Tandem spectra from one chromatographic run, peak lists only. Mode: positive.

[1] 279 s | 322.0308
81.1120 32
84.0840 35
102.0850 66
121.1470 31
123.0541 56
143.0460 37
164.0100 85
180.8000 36
202.0770 48
216.0940 100
244.1370 56
259.9510 47
299.0960 34
304.0410 53

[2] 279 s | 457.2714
102.1230 100
103.1120 21
123.1240 41
184.1551 28
234.1820 15
245.2430 18
246.1700 64
247.2900 19
306.9770 19
334.6730 42
335.0500 52
357.0500 17
386.1660 13
407.4850 15

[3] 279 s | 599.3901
84.1020 14
102.1050 27
122.9550 14
166.1930 14
184.1470 70
202.1170 5
216.1010 63
242.0750 6
285.1530 6
298.1990 100
302.1000 12
385.2711 45
499.2660 17
499.5941 7

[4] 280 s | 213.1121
54.9491 49
56.9161 35
69.0630 100
73.0430 17
83.0290 26
84.9390 29
96.9800 14
99.0100 57
111.0571 14
126.0810 19
131.1130 14
141.0760 42
156.9960 15
167.0250 14

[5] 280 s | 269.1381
54.9570 35
55.9090 8
56.9860 17
71.0001 10
85.0280 5
86.0330 6
87.9510 9
94.9670 10
99.0461 100
100.0120 59
158.0610 19
164.0020 17
214.0340 5
216.0560 5

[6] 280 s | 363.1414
57.0101 51
57.9690 25
81.0580 14
90.8990 46
98.9810 16
102.0630 47
123.1350 21
149.0410 100
158.8880 30
171.0631 14
202.0390 29
212.0910 18
312.8480 14
313.3810 16

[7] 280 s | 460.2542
149.0370 78
149.9530 30
167.0311 75
168.0490 35
216.1170 88
221.1310 68
222.0901 32
225.0650 98
226.0170 93
239.0150 73
240.0851 62
246.1960 55
299.0840 62
299.9320 100

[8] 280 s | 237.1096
56.9760 62
58.9700 57
80.9470 35
83.0150 47
91.0530 100
94.9260 47
105.0190 34
108.9641 29
121.0230 75
123.0471 32
134.9960 33
162.9100 38
176.9760 32
179.1140 33

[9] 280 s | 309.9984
44.9140 11
56.9140 23
59.0160 81
59.9330 14
101.0631 100
102.0770 22
143.0701 27
164.0240 70
201.9721 14
203.0430 12
225.8671 11
236.0201 18
282.0831 12
287.3251 11

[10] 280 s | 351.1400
59.0710 4
80.9370 3
90.9310 14
101.0630 23
171.9100 6
195.2330 3
199.9861 6
209.8330 3
218.2571 4
220.9500 3
228.0020 100
283.1310 4
305.0830 3
333.1581 4

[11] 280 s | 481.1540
90.8610 51
169.1181 86
202.1560 73
224.1361 77
234.9930 67
301.0810 77
302.2421 100
303.2241 50
304.1181 54
335.1750 85
340.2111 59
354.6951 67
372.7770 47
412.8101 58

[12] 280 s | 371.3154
72.9241 89
74.9930 14
91.0851 71
93.0831 14
110.9881 29
129.0850 26
146.9810 13
169.1370 19
249.9590 14
285.0010 42
287.0030 100
301.0620 15
355.2180 22
356.9481 27

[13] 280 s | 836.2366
167.0411 22
225.0650 26
226.9941 20
238.8830 39
241.2021 19
299.2031 36
354.9930 43
356.9490 100
359.2451 24
360.7951 23
417.9690 18
551.8100 17
676.5190 28
798.3680 20

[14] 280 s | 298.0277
73.0190 47
90.9820 67
92.9571 50
99.0130 17
163.9641 56
225.9050 43
226.2880 16
227.0600 83
227.9170 100
228.2670 28
228.8711 29
230.0131 24
268.0010 17
284.0031 23

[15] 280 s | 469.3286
86.0620 40
102.0950 100
123.1210 18
128.1290 7
168.1271 49
170.0581 8
184.2000 32
286.0960 23
295.8501 6
302.2430 16
336.9351 8
368.9050 7
390.8281 9
397.9131 7

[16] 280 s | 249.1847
56.9970 39
57.9191 36
81.0501 68
98.9800 66
101.1220 73
119.0610 37
123.0890 40
144.9700 69
162.0030 34
194.1060 69
202.0520 52
204.0710 92
226.8460 48
232.0120 100

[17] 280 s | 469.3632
59.0000 25
85.9830 28
87.1071 37
102.0771 100
103.0410 19
112.0850 21
142.0960 60
168.0830 34
199.0730 25
234.7420 34
287.2490 39
301.9651 22
327.6670 20
373.2660 19

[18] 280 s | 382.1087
58.9670 20
87.0941 18
97.0660 18
101.0401 26
164.0260 43
241.1240 100
263.7041 16
266.1370 10
280.2941 10
310.1521 12
321.7200 16
323.0321 14
336.0961 30
365.0751 18

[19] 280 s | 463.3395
73.0960 13
91.0210 10
92.0530 6
148.9561 10
149.9850 5
166.9201 9
326.1211 3
341.0041 3
341.9610 20
358.9970 34
359.9661 100
428.9250 3
430.1320 33
446.3421 3

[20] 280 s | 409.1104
83.0270 18
101.1301 68
228.8280 95
229.1470 46
229.8470 76
230.2420 78
231.0781 17
270.7720 29
271.0880 61
271.7840 33
272.1120 100
289.9580 16
338.9780 15
391.8630 18

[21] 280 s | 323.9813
58.9940 71
66.9061 38
81.0561 68
87.0960 58
97.0840 28
101.0841 63
115.0530 52
123.0800 58
145.0430 100
164.0090 26
182.9651 58
202.1081 31
255.0431 29
289.2161 29

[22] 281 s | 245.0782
84.0740 10
84.8711 6
85.9930 4
98.9970 7
100.0051 5
144.9870 8
160.9340 4
162.9670 4
166.0540 5
202.0600 8
204.0531 100
217.0281 4
222.0381 85
226.9821 5

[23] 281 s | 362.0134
83.0340 9
90.9270 100
123.0720 5
144.9131 4
164.0720 11
182.1461 4
220.9521 22
225.8501 5
232.1000 13
234.2040 8
238.9591 10
246.2040 5
249.1470 4
261.8911 8

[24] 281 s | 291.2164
58.9240 82
83.0610 49
88.8740 55
143.0590 55
149.1230 53
175.1180 69
178.9891 65
202.0000 48
215.0161 52
220.1110 77
231.1230 50
235.1880 57
255.2320 54
273.2160 100

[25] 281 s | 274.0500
84.9540 10
90.9551 9
94.9350 10
98.9921 14
123.0960 19
141.9701 10
144.9950 10
164.0250 37
202.0560 100
205.0230 10
214.9960 13
220.0370 70
233.2101 16
256.1490 19

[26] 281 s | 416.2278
73.0321 28
91.0651 21
99.1370 7
111.0851 14
119.0930 55
120.0590 24
123.1500 27
129.0770 13
182.1950 9
202.0910 33
216.1170 100
255.1641 11
344.9271 20
345.7520 17

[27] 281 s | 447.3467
57.0560 22
71.0731 22
73.0531 21
85.0530 25
86.0591 12
90.9840 15
148.9230 100
149.9900 69
166.9591 21
343.8490 15
344.1560 11
359.9730 26
360.9500 25
361.9680 55

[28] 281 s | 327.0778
56.9290 6
73.0111 8
91.0020 6
99.0870 18
123.1181 6
164.0650 6
187.0661 4
201.9750 10
216.0801 5
221.0110 74
224.9970 28
234.0761 4
239.1230 100
251.9540 5

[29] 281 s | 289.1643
54.9180 3
71.1000 3
80.9791 3
82.9921 4
90.9761 100
99.0520 10
147.0290 3
148.0020 10
160.8961 3
166.0730 7
214.8780 3
220.9940 16
228.9391 4
270.9021 3

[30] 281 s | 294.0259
58.9120 2
73.0141 19
74.0331 11
86.9721 4
90.9921 24
92.0370 10
225.1130 40
226.0370 100
226.9660 9
227.9991 17

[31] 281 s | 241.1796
54.9991 42
56.9980 90
69.0510 100
71.0341 33
83.0300 35
95.0360 38
97.1211 46
99.0281 38
99.9821 47
104.9860 35
109.0470 35
114.0940 44
196.9971 33
223.0190 64

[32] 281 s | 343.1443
85.0540 9
93.1020 9
100.0161 8
144.0400 7
201.8970 23
203.0320 100
204.1450 7
220.0030 91
221.0700 85
224.8901 8
254.9351 7
309.1351 7
325.9550 7
327.1641 33

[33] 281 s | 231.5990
55.9450 7
57.0630 10
85.9500 39
99.9880 14
143.9550 6
161.0670 14
170.0740 100
179.1750 38
194.0920 10
198.0190 7
203.9130 8
208.8970 10
216.1091 12
221.9160 6

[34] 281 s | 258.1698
85.9210 47
111.0920 58
129.0510 42
146.9901 28
156.9411 46
159.0450 100
175.1661 27
184.9371 29
199.0050 35
213.0920 77
214.8090 41
215.1560 60
230.9700 32
241.1201 29

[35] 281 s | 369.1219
73.0210 72
91.0530 67
91.9830 26
101.0330 48
111.0240 64
111.9481 21
129.0591 84
130.0580 28
147.0160 42
285.0991 26
285.9520 100
302.0980 32
355.9360 22
356.2530 25

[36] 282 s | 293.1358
57.0030 14
57.9590 16
59.0060 16
81.0141 20
101.0991 100
102.0510 44
123.1670 47
142.9970 11
145.0371 20
149.0571 26
193.1460 12
202.1320 44
237.1381 10
243.2521 11

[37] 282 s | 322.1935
81.0350 50
84.0060 30
102.0391 63
123.1640 100
128.1041 28
143.0170 43
158.9630 28
164.0140 82
187.1070 28
192.9850 70
202.0740 86
216.0700 28
259.9700 37
303.8340 29

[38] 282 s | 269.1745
56.9720 8
69.0520 4
71.0881 3
81.0110 6
83.0310 5
84.9901 4
97.0451 3
99.0100 100
109.1080 3
111.0841 2

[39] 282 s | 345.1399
102.0730 14
123.1440 3
203.0840 2
203.9940 37
222.0331 100
245.1410 2
327.0981 3

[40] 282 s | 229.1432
54.9950 13
69.0380 21
83.0871 9
88.0021 9
95.1310 9
97.0430 6
100.0930 100
105.0480 8
107.9850 36
114.0030 15
114.9740 7
123.0220 6
151.0000 12
211.1220 5

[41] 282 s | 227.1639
54.9571 100
56.9440 4
69.0211 3
72.9530 20
81.0351 3
83.1100 53
84.9890 23
85.9560 3
90.9201 37
95.1090 3
109.0870 2
121.0081 3
123.0510 4
209.0480 5

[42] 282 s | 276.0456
56.9650 6
81.0701 6
83.9670 8
89.0730 6
90.8970 11
99.0100 45
102.0771 8
144.9280 5
154.8510 7
184.9380 7
202.1840 6
203.9731 83
222.1060 100
222.9891 5

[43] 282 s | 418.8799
56.9451 34
71.0960 36
85.0910 29
90.9781 29
148.9920 100
282.9590 32
289.1641 8
300.2790 7
322.7070 9
328.9391 9
350.8420 25
360.8700 9
373.0590 8
391.1021 7

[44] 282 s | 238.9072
56.9460 8
72.9741 32
81.0520 5
89.0861 19
91.0420 60
94.9980 8
105.0630 18
109.0370 5
123.0320 8
132.9600 8
149.0370 6
163.1081 4
166.9410 5
221.0710 100

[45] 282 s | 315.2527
56.9630 5
61.9081 2
81.0770 4
84.0770 2
84.9921 4
99.1290 2
102.0751 30
114.9860 4
123.0971 13
159.0190 13
176.0480 23
184.0990 3
216.0401 100
260.1000 4

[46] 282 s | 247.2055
54.9690 7
86.0120 4
100.0291 31
107.0630 5
115.0641 3
140.1040 3
148.9640 7
168.0870 8
175.0251 8
202.0580 3
204.1130 3
219.0291 6
224.0370 100
229.1440 7

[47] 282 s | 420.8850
80.8990 96
90.8970 100
123.0850 49
140.1401 61
158.9120 55
170.9620 38
184.1640 51
202.0831 47
202.9280 35
216.8910 90
313.6660 34
320.0940 40
356.9190 30
374.9201 36

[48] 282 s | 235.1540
57.0321 100
67.0820 4
68.9870 5
81.0281 10
86.0060 26
95.0141 11
106.9641 5
109.0910 5
123.1200 23
147.0261 5
159.0391 4
179.0520 96
217.0010 4
217.9341 5

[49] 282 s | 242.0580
57.9970 9
81.0320 11
86.0490 64
114.0080 30
123.1080 19
124.0210 8
126.0841 47
157.9620 100
159.9350 41
164.0050 24
176.0370 47
202.2260 8
214.0690 18
215.9570 93

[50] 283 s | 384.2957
58.9810 58
68.9570 25
102.0531 100
123.1580 67
126.1381 35
142.0281 25
193.2221 22
201.9840 27
234.0190 57
242.9240 40
284.1430 24
301.8040 35
302.1920 31
334.7971 36

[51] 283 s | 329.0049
56.9171 8
72.9510 7
86.0990 15
91.1121 100
95.0231 10
99.0190 60
123.0980 6
149.0070 57
222.0491 7
223.1321 25
226.9690 8
238.9811 14
241.0370 40
295.2721 6

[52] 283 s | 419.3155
58.0040 9
69.0230 9
71.0891 35
85.0891 13
124.1661 8
149.0000 28
171.1470 100
172.1170 97
212.2011 9
298.2000 10
321.0201 9
335.0820 8
385.0361 9
403.1220 16

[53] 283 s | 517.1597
72.9890 16
90.9790 18
149.0091 13
166.9631 19
220.8960 19
221.1980 38
224.8960 35
225.2250 26
227.0070 11
239.0730 100
295.1490 15
355.0090 19
358.9810 12
449.4011 30

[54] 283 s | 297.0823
54.9511 19
56.9560 29
71.0381 14
80.9860 12
83.0880 18
109.0460 12
111.0960 14
168.9171 10
227.0750 20
229.0370 35
231.0440 13
281.0190 100
282.9970 56
285.0500 16

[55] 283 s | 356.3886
56.9751 19
72.9100 72
73.9361 15
90.9840 39
91.9921 24
123.0240 11
160.0880 13
165.1121 12
176.9831 9
249.2180 15
284.7670 25
285.2050 14
285.9701 100
303.0171 11

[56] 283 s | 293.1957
56.9571 6
70.9751 6
101.1340 17
123.0270 6
132.8640 5
153.0390 6
156.8260 6
161.0400 9
164.0020 100
170.9960 12
203.0570 8
220.9760 6
237.9451 9
276.1240 7

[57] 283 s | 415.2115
71.0150 13
73.0181 19
81.1150 14
85.0681 10
91.0700 16
92.0630 10
119.1020 41
120.0440 49
202.0400 54
216.1371 100
306.0290 11
345.0280 11
345.8240 21
346.1640 15

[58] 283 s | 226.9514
54.9001 100
56.9951 4
68.9690 4
72.9331 22
81.0060 3
83.0780 54
84.0630 3
84.9600 18
85.9670 3
90.9781 42
107.1000 4
121.1040 4
123.0190 3
209.0670 8

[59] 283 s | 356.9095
73.0220 32
74.0700 6
84.0840 7
90.9781 100
123.1220 10
143.0460 15
216.1400 13
220.9120 61
250.0850 13
285.0901 7
286.7930 23
287.1200 16
288.8320 17
306.9950 8

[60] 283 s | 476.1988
148.9211 45
223.0560 44
224.1330 40
224.9970 60
226.0450 67
227.1410 50
239.0250 48
240.1920 70
241.1180 44
296.1100 37
298.0770 69
301.1570 41
302.0400 100
372.0941 94

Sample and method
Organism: Homo sapiens
MS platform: Orbitrap Eclipse
Sample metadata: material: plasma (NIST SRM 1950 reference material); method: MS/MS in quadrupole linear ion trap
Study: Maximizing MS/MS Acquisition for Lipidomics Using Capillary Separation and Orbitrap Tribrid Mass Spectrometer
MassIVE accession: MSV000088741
